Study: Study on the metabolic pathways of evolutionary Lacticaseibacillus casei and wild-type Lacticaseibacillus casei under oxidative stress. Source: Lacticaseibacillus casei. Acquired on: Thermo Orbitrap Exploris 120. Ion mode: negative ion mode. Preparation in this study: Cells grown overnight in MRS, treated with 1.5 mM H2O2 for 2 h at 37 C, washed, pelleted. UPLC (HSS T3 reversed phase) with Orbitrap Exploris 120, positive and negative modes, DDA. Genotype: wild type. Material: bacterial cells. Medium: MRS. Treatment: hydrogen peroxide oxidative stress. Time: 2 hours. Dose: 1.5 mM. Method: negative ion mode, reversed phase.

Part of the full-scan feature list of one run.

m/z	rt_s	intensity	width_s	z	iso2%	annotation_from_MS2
202.1086	68	6.7e6	2	1	-	C9H16NO4-
101.0244	68	4.1e6	4	-	-
321.0495	68	3.5e6	3	1	-	Thymidine 5'-monophosphate, C10H15N2O8P [M-H]-
282.0845	68	3.0e7	2	1	1
173.0933	68	1.5e7	2	1	-
111.0090	68	1.2e7	1	-	-	C5H3O3-
410.1669	68	3.6e6	2	1	-
73.0295	68	1.2e7	2	1	-
147.0299	68	1.1e7	2	1	-	C5H7O5-
117.0193	69	2.4e8	2	1	1	C4H5O4-
400.1111	69	9.4e6	2	1	-
550.1656	69	3.9e6	2	1	-
267.0735	69	1.0e8	3	1	1
385.1001	69	1.8e7	2	1	3	C14H17N4O9-
535.1546	69	9.4e6	2	1	6	C20H23N8O10-
73.0295	70	9.6e6	2	-	-
147.0663	70	6.1e6	2	1	-	C6H11O4-
303.0503	70	4.6e6	2	1	34
87.0088	70	6.3e6	3	-	-	C3H3O3-
177.0405	70	6.2e6	4	1	-
96.9601	70	1.4e7	4	-	-
130.0510	70	6.8e6	2	1	-
231.0987	70	5.2e6	3	1	-
244.1304	70	4.5e6	3	1	-	C10H18N3O4-
560.2204	70	3.8e6	3	1	-
245.1144	71	1.1e7	2	1	-	C10H17N2O5-
89.0244	71	1.2e8	4	-	-
585.2879	72	8.5e6	2	1	8
75.0087	72	4.4e6	3	-	-
101.0244	72	4.1e6	2	-	-
292.1402	72	8.0e7	3	1	2
199.0725	72	2.0e7	3	1	-	C8H11N2O4-
202.1086	72	1.6e7	3	1	-	C9H16NO4-
111.0088	72	9.3e6	4	-	-	C5H3O3-
130.0874	72	1.1e7	4	1	-	C6H12NO2-
328.1166	72	7.8e6	4	1	30
301.1519	72	4.6e6	3	1	-	C12H21N4O5-
207.0511	72	4.5e6	75	-	-	C7H11O7-
258.1461	72	3.6e6	2	1	-
259.1300	72	3.7e7	2	1	1	C11H19N2O5-
